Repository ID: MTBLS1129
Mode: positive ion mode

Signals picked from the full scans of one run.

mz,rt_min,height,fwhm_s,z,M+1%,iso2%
383.206,7.52,3.7e3,3,-,-,-
560.417,7.52,3.3e3,3,-,-,-
627.534,7.53,9.5e3,80,-,-,-
229.143,7.53,6.1e3,3,-,-,-
744.576,7.54,8.8e3,8,-,-,-
352.175,7.54,3.5e3,3,-,-,-
354.288,7.54,4.2e3,4,-,-,-
311.152,7.54,3.3e3,2,-,-,-
237.219,7.55,1.0e4,3,1,17,-
560.407,7.55,3.8e3,5,-,-,-
359.241,7.56,4.1e3,2,-,-,-
754.361,7.56,3.8e3,2,-,-,-
455.181,7.56,1.9e4,3,1,21,-
377.185,7.56,1.7e4,3,2,44,-
721.190,7.56,1.6e4,2,-,-,-
796.545,7.56,1.0e4,3,1,43,-
804.402,7.56,9.3e3,2,1,34,-
753.362,7.56,8.7e3,3,1,44,44
378.183,7.56,8.3e3,2,2,40,-
360.209,7.56,7.3e3,3,-,-,-
755.493,7.56,5.6e3,2,-,-,-
529.254,7.56,4.5e3,3,-,-,-
703.448,7.56,3.2e3,3,-,-,-
159.076,7.57,1.1e4,3,-,-,-
742.780,7.57,1.1e4,2,-,-,-
714.741,7.57,1.1e4,2,-,-,-
473.416,7.57,8.9e3,2,-,-,-
325.137,7.57,5.9e3,3,-,-,-
510.450,7.58,3.1e3,3,-,-,-
118.065,7.58,1.7e4,225,-,-,-
411.180,7.58,7.4e3,4,1,23,-
207.136,7.58,4.8e3,3,-,-,-
327.215,7.59,1.3e4,3,1,35,18
221.154,7.59,1.2e4,3,-,-,-
669.418,7.59,1.1e4,46,1,34,10
359.167,7.59,9.5e3,3,-,-,-
235.169,7.59,7.4e3,3,-,-,-
305.562,7.59,7.2e3,2,-,-,-
712.453,7.59,6.3e3,2,-,-,-
752.545,7.59,6.1e3,4,-,-,-
713.445,7.59,5.3e3,42,-,-,-
633.520,7.59,4.8e3,3,1,34,-
687.391,7.59,4.5e3,2,1,43,58
832.582,7.59,4.1e3,6,-,-,-
794.595,7.59,4.1e3,3,-,-,-
484.472,7.59,3.8e3,4,-,-,-
813.684,7.59,3.6e3,15,-,-,-
203.104,7.59,3.1e3,1,-,-,-
601.520,7.59,3.1e3,13,1,40,-
604.537,7.59,4.4e3,50,-,-,-
383.278,7.59,4.3e3,6,-,-,-
794.603,7.59,4.0e3,5,-,-,-
218.151,7.59,3.3e3,4,-,-,-
605.550,7.60,9.6e3,141,-,-,-
629.547,7.60,3.5e3,54,1,35,-
715.394,7.61,1.8e4,2,1,45,-
142.980,7.61,3.9e3,3,-,-,-
229.139,7.62,6.5e3,13,-,-,-
313.273,7.62,5.2e3,3,1,22,-
448.361,7.62,3.9e3,3,-,-,-
606.555,7.64,4.0e3,17,-,-,-
111.091,7.64,3.8e3,5,-,-,-
190.107,7.64,3.1e3,45,-,-,-
472.363,7.65,6.8e3,33,-,-,-
174.127,7.65,3.4e3,2,-,-,-
384.310,7.65,3.2e3,7,-,-,-
751.412,7.66,5.5e3,2,-,-,-
284.910,7.66,4.2e3,42,-,-,-
369.208,7.66,3.7e3,2,-,-,-
247.167,7.66,3.6e3,8,-,-,-
599.504,7.66,3.5e3,63,-,-,-
376.316,7.67,3.7e3,3,1,28,-
375.230,7.67,3.2e3,3,-,-,-
343.286,7.67,1.4e4,25,2,43,-
387.181,7.67,6.2e3,4,1,23,-
546.487,7.68,5.6e3,4,1,38,-
376.320,7.68,3.4e3,5,-,-,-
770.612,7.68,4.2e3,6,-,-,-
718.572,7.68,3.8e3,4,-,-,-
281.247,7.69,9.5e3,3,-,-,-
325.208,7.69,8.9e3,3,-,-,-
730.529,7.69,4.0e3,4,-,-,-
790.557,7.69,3.9e3,25,-,-,-
344.238,7.69,3.8e3,3,1,35,-
218.148,7.69,3.5e3,5,-,-,-
733.556,7.69,3.5e3,33,-,-,-
319.192,7.69,1.1e4,2,1,18,-
325.213,7.69,9.1e3,3,-,-,-
766.567,7.69,8.2e3,4,-,-,-
335.164,7.69,6.3e3,3,1,28,-
246.231,7.69,4.3e3,3,-,-,-
666.476,7.69,3.8e3,21,-,-,-
360.222,7.69,3.2e3,2,-,-,-
603.535,7.70,1.1e4,35,-,-,-
577.520,7.70,6.1e3,68,-,-,-
757.551,7.70,4.2e3,4,-,-,-
909.539,7.70,3.5e3,6,1,51,-
111.018,7.70,3.5e3,2,-,-,-
457.350,7.70,3.1e3,5,-,-,-
218.151,7.71,3.3e3,5,-,-,-
